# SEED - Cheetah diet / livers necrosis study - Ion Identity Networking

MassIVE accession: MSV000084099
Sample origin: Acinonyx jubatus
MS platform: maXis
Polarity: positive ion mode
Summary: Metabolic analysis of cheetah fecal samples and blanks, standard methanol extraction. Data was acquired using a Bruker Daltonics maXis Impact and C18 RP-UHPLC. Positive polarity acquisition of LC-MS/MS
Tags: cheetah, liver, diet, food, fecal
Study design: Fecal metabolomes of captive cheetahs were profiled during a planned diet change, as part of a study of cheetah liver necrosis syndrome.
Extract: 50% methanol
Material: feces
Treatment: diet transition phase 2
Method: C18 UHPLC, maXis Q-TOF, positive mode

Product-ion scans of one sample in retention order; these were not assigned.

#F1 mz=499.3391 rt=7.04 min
ms2 = {
    397.241: 396,
    398.251: 30,
    415.253: 591,
    416.261: 123,
    433.262: 900,
    434.266: 138,
    451.273: 999,
    452.281: 194,
    469.294: 33,
    497.356: 51,
    499.339: 635
}

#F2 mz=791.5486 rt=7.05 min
ms2 = {
    397.243: 47,
    415.253: 535,
    416.262: 95,
    419.349: 34,
    433.263: 542,
    434.263: 218,
    435.274: 64,
    451.273: 999,
    452.277: 309,
    453.276: 66,
    469.291: 51,
    773.539: 35,
    791.549: 507
}

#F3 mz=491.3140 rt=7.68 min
ms2 = {
    488.359: 41,
    491.314: 999
}

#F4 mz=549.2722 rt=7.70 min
ms2 = {
    80.951: 52,
    491.310: 155,
    513.295: 999,
    514.299: 353,
    515.304: 78,
    543.295: 124,
    544.302: 44
}

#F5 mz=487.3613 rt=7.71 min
ms2 = {
    487.360: 999
}

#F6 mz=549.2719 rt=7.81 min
ms2 = {
    80.949: 23,
    491.314: 199,
    492.319: 62,
    495.281: 43,
    507.282: 29,
    513.295: 999,
    514.298: 253,
    515.310: 134,
    516.314: 43,
    525.288: 26,
    526.293: 33,
    543.299: 128,
    544.301: 41
}

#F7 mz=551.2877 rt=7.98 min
ms2 = {
    515.312: 999,
    516.310: 246
}

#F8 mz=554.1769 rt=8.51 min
ms2 = {
    73.047: 45,
    162.907: 54,
    184.890: 51,
    199.132: 143,
    200.133: 58,
    207.035: 147,
    223.063: 808,
    224.065: 219,
    225.043: 446,
    226.042: 99,
    266.996: 153,
    281.052: 245,
    283.014: 46,
    283.055: 47,
    285.011: 227,
    286.010: 127,
    287.010: 55,
    297.082: 123,
    299.060: 641,
    300.067: 130,
    301.061: 55,
    311.295: 209,
    312.302: 70,
    355.071: 999,
    356.068: 319,
    357.068: 71,
    358.071: 49,
    359.026: 87,
    371.099: 148,
    550.625: 271,
    551.633: 797,
    552.633: 225
}

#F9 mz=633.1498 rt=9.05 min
ms2 = {
    73.047: 15,
    223.064: 62,
    224.065: 23,
    225.059: 31,
    226.045: 9,
    227.042: 20,
    267.000: 12,
    268.002: 11,
    268.994: 9,
    281.050: 23,
    282.055: 10,
    283.048: 17,
    283.263: 12,
    285.010: 23,
    286.011: 16,
    287.010: 42,
    288.011: 13,
    299.063: 42,
    300.064: 18,
    301.060: 33,
    309.278: 9,
    311.304: 11,
    341.020: 14,
    342.019: 9,
    355.072: 66,
    356.072: 43,
    357.066: 122,
    358.068: 43,
    359.028: 20,
    361.027: 12,
    371.098: 11,
    372.105: 11,
    373.097: 17,
    374.099: 11,
    431.082: 13,
    633.149: 999
}

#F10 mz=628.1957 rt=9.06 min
ms2 = {
    73.046: 51,
    149.046: 95,
    167.056: 75,
    207.033: 61,
    223.064: 608,
    224.064: 191,
    225.044: 222,
    226.044: 52,
    266.999: 183,
    268.001: 39,
    268.995: 42,
    281.053: 220,
    283.048: 43,
    285.010: 351,
    286.011: 121,
    287.008: 35,
    297.083: 97,
    299.063: 386,
    300.061: 110,
    303.025: 35,
    341.018: 144,
    342.019: 39,
    355.070: 999,
    356.071: 429,
    357.068: 188,
    358.067: 69,
    359.028: 183,
    360.030: 73,
    361.032: 54,
    371.097: 180,
    372.103: 61,
    373.091: 57,
    429.090: 127,
    430.089: 40,
    445.116: 41,
    625.031: 39
}

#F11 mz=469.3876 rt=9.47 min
ms2 = {
    162.905: 48,
    469.387: 999
}

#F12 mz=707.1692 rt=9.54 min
ms2 = {
    73.049: 10,
    184.892: 7,
    223.064: 43,
    224.064: 25,
    225.054: 24,
    227.043: 13,
    266.998: 11,
    268.992: 7,
    281.051: 11,
    282.056: 11,
    283.050: 10,
    285.010: 19,
    286.005: 8,
    287.010: 17,
    297.090: 7,
    299.067: 26,
    300.065: 21,
    301.062: 27,
    342.017: 10,
    343.015: 19,
    355.067: 47,
    356.069: 48,
    357.068: 84,
    358.070: 29,
    359.029: 23,
    359.068: 7,
    360.028: 18,
    361.024: 40,
    363.022: 7,
    371.101: 11,
    372.102: 23,
    373.098: 22,
    429.089: 7,
    431.086: 15,
    432.088: 9,
    707.168: 999
}

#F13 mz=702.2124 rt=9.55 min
ms2 = {
    73.048: 48,
    149.046: 86,
    167.054: 54,
    207.033: 53,
    223.065: 404,
    224.065: 53,
    225.045: 140,
    226.044: 33,
    267.001: 98,
    281.051: 158,
    282.054: 48,
    285.009: 225,
    286.013: 52,
    287.006: 30,
    297.084: 73,
    298.083: 46,
    299.062: 391,
    300.061: 94,
    301.058: 60,
    341.018: 165,
    342.017: 64,
    343.014: 40,
    355.070: 999,
    356.070: 378,
    357.069: 184,
    358.065: 42,
    359.030: 273,
    360.030: 140,
    361.023: 72,
    371.102: 267,
    372.101: 91,
    373.091: 35,
    429.089: 223,
    430.090: 62,
    431.083: 45,
    445.120: 46
}

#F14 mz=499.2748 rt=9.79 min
ms2 = {
    284.826: 44,
    497.379: 113,
    499.276: 999
}

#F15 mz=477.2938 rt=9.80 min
ms2 = {
    80.948: 39,
    147.117: 150,
    251.047: 43,
    253.043: 999,
    254.043: 85,
    271.054: 140,
    307.113: 36,
    309.105: 751,
    310.113: 73,
    365.168: 342,
    366.171: 154,
    383.179: 54,
    421.226: 44,
    461.265: 53,
    462.269: 43
}

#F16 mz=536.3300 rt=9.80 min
ms2 = {
    147.113: 40,
    184.889: 46,
    253.043: 461,
    254.050: 59,
    281.295: 199,
    282.280: 999,
    283.281: 68,
    299.309: 175,
    300.314: 54,
    309.106: 744,
    310.109: 190,
    327.116: 55,
    354.812: 36,
    355.072: 36,
    363.792: 72,
    365.168: 970,
    366.170: 107,
    381.806: 65,
    408.782: 46,
    421.230: 182,
    422.237: 89,
    497.280: 42,
    499.273: 344,
    500.287: 52,
    533.376: 44
}

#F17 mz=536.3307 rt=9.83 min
ms2 = {
    147.118: 44,
    253.043: 188,
    281.296: 240,
    282.281: 999,
    283.282: 208,
    299.308: 332,
    300.308: 66,
    309.106: 364,
    318.794: 61,
    365.170: 178,
    371.094: 47,
    381.805: 102,
    408.781: 64,
    421.228: 90,
    426.799: 46,
    499.276: 99
}

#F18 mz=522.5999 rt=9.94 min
ms2 = {
    190.903: 89,
    522.595: 999
}

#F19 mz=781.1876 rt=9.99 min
ms2 = {
    167.056: 16,
    223.065: 58,
    224.064: 35,
    225.046: 26,
    226.041: 11,
    268.996: 19,
    281.053: 31,
    282.052: 11,
    283.056: 22,
    285.007: 21,
    286.010: 20,
    287.007: 21,
    299.062: 67,
    300.058: 20,
    301.059: 40,
    343.014: 21,
    355.071: 131,
    356.072: 83,
    357.069: 96,
    358.071: 33,
    359.028: 51,
    360.030: 24,
    361.029: 41,
    363.023: 16,
    371.099: 29,
    372.101: 23,
    373.098: 33,
    374.102: 13,
    415.038: 14,
    429.085: 13,
    430.089: 19,
    431.090: 32,
    432.086: 17,
    447.119: 22,
    587.553: 14,
    781.187: 999
}

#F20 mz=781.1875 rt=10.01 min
ms2 = {
    73.048: 28,
    149.045: 17,
    167.056: 21,
    223.064: 44,
    224.067: 26,
    225.056: 38,
    268.004: 23,
    281.050: 33,
    282.052: 18,
    283.048: 20,
    285.011: 37,
    286.011: 27,
    287.007: 24,
    297.082: 19,
    299.063: 79,
    300.062: 34,
    301.059: 38,
    341.018: 15,
    342.020: 16,
    343.017: 20,
    355.070: 158,
    356.071: 120,
    357.069: 112,
    358.069: 33,
    359.029: 40,
    360.029: 27,
    361.026: 37,
    362.028: 21,
    371.101: 44,
    372.102: 33,
    373.098: 50,
    429.090: 26,
    430.092: 18,
    431.086: 35,
    432.091: 15,
    781.187: 999
}

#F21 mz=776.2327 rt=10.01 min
ms2 = {
    73.047: 57,
    149.045: 95,
    167.056: 72,
    207.032: 35,
    223.064: 319,
    224.064: 52,
    225.043: 87,
    267.000: 69,
    281.051: 167,
    282.054: 65,
    285.010: 214,
    286.011: 49,
    297.083: 95,
    298.085: 41,
    299.063: 435,
    300.062: 135,
    301.060: 77,
    341.017: 207,
    342.018: 55,
    355.070: 999,
    356.071: 357,
    357.070: 213,
    358.069: 35,
    359.028: 310,
    360.031: 95,
    361.029: 57,
    371.101: 285,
    372.106: 148,
    373.095: 94,
    415.037: 57,
    416.040: 34,
    429.089: 210,
    430.087: 98,
    431.090: 41,
    445.118: 105,
    446.118: 31
}

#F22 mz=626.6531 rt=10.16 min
ms2 = {
    190.902: 33,
    212.915: 20,
    291.936: 25,
    331.956: 24,
    393.970: 29,
    413.976: 43,
    414.991: 27,
    415.974: 30,
    456.983: 30,
    458.995: 36,
    475.996: 29,
    477.002: 42,
    477.984: 46,
    478.989: 53,
    479.993: 29,
    540.012: 44,
    541.009: 139,
    542.008: 91,
    559.002: 26,
    560.028: 23,
    622.032: 48,
    623.031: 999,
    624.032: 553,
    625.039: 89
}

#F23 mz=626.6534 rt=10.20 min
ms2 = {
    182.970: 30,
    190.902: 47,
    223.061: 33,
    309.952: 49,
    329.953: 46,
    356.071: 29,
    394.967: 35,
    395.976: 40,
    413.981: 44,
    415.972: 45,
    457.992: 30,
    477.993: 57,
    478.992: 70,
    479.990: 30,
    540.002: 62,
    541.016: 190,
    542.003: 123,
    559.020: 56,
    560.023: 59,
    622.037: 87,
    623.033: 999,
    624.034: 991,
    624.604: 41,
    625.040: 65
}

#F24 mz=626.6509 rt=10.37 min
ms2 = {
    142.942: 34,
    190.903: 62,
    331.949: 61,
    351.972: 39,
    355.069: 28,
    393.977: 41,
    394.978: 44,
    395.966: 40,
    412.986: 45,
    413.979: 44,
    414.980: 32,
    415.973: 45,
    478.997: 64,
    540.011: 42,
    541.010: 200,
    542.017: 81,
    559.028: 64,
    622.027: 94,
    623.032: 999,
    624.033: 819,
    625.037: 117
}

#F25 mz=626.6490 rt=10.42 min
ms2 = {
    190.903: 37,
    267.942: 23,
    268.952: 25,
    287.943: 30,
    289.940: 35,
    329.955: 29,
    355.068: 30,
    393.972: 33,
    394.967: 55,
    413.982: 34,
    414.965: 25,
    415.971: 28,
    416.974: 34,
    456.987: 46,
    457.987: 27,
    458.983: 25,
    476.005: 25,
    477.002: 37,
    477.994: 43,
    478.982: 63,
    479.992: 31,
    540.015: 42,
    541.006: 181,
    542.008: 60,
    559.020: 80,
    560.025: 62,
    622.032: 61,
    623.033: 999,
    623.524: 26,
    624.035: 782,
    625.038: 92
}

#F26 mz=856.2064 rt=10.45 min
ms2 = {
    167.055: 30,
    190.903: 44,
    223.065: 98,
    224.063: 25,
    225.058: 40,
    268.989: 27,
    283.052: 37,
    285.009: 73,
    287.006: 36,
    299.063: 118,
    300.067: 73,
    301.060: 54,
    302.065: 34,
    341.021: 39,
    342.017: 43,
    343.014: 44,
    355.071: 240,
    356.069: 146,
    357.069: 289,
    358.067: 60,
    359.023: 46,
    359.056: 29,
    360.030: 41,
    361.025: 61,
    371.100: 69,
    372.099: 116,
    373.098: 120,
    374.097: 55,
    375.095: 32,
    429.089: 57,
    430.094: 44,
    431.092: 105,
    432.082: 49,
    447.118: 40,
    448.120: 44,
    856.207: 999
}

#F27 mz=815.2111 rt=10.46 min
ms2 = {
    73.049: 102,
    147.063: 106,
    149.045: 140,
    167.054: 209,
    207.032: 51,
    221.085: 317,
    222.087: 41,
    223.080: 52,
    225.043: 110,
    239.097: 343,
    240.098: 115,
    266.999: 87,
    268.999: 47,
    281.052: 352,
    282.053: 80,
    283.052: 45,
    285.012: 211,
    286.010: 100,
    299.061: 505,
    300.062: 166,
    326.968: 41,
    341.018: 129,
    342.025: 75,
    344.975: 110,
    355.070: 999,
    356.071: 304,
    357.066: 148,
    359.029: 270,
    361.025: 44,
    375.086: 43,
    415.037: 225,
    416.031: 107,
    429.085: 54,
    430.088: 49,
    503.109: 50
}

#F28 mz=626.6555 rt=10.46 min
ms2 = {
    190.904: 55,
    191.900: 26,
    245.939: 32,
    283.261: 25,
    292.922: 29,
    331.954: 25,
    355.068: 53,
    393.979: 41,
    414.987: 30,
    416.978: 43,
    455.988: 33,
    456.991: 56,
    457.979: 27,
    475.998: 25,
    477.001: 25,
    477.988: 43,
    478.990: 38,
    479.991: 27,
    541.009: 227,
    542.006: 99,
    559.016: 68,
    560.017: 48,
    622.040: 60,
    623.032: 999,
    623.381: 28,
    623.974: 46,
    624.034: 689,
    625.039: 85
}

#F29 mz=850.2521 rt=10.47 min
ms2 = {
    149.044: 39,
    167.054: 44,
    223.065: 238,
    224.063: 50,
    225.042: 70,
    239.095: 46,
    267.001: 66,
    281.051: 150,
    282.053: 42,
    285.012: 195,
    286.012: 64,
    297.083: 73,
    298.085: 42,
    299.062: 264,
    300.063: 60,
    301.059: 36,
    341.019: 147,
    342.019: 56,
    343.016: 46,
    355.070: 999,
    356.071: 326,
    357.067: 175,
    359.029: 267,
    360.029: 81,
    361.031: 44,
    371.102: 416,
    372.101: 97,
    373.099: 66,
    415.035: 41,
    429.089: 196,
    430.090: 104,
    431.087: 51,
    445.120: 113,
    446.121: 67,
    447.117: 41,
    503.112: 45
}

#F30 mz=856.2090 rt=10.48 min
ms2 = {
    73.048: 66,
    190.902: 71,
    223.064: 116,
    224.065: 61,
    225.060: 109,
    267.003: 60,
    281.050: 43,
    285.012: 97,
    286.013: 47,
    287.005: 50,
    297.080: 50,
    299.066: 160,
    300.067: 71,
    301.058: 102,
    341.017: 84,
    342.022: 60,
    343.018: 62,
    355.070: 256,
    356.072: 231,
    357.068: 260,
    358.066: 86,
    359.029: 108,
    359.068: 63,
    360.025: 64,
    361.029: 117,
    371.103: 105,
    372.103: 56,
    373.099: 100,
    374.103: 91,
    375.106: 46,
    415.038: 40,
    417.037: 37,
    430.088: 76,
    431.088: 158,
    445.113: 39,
    856.212: 999
}
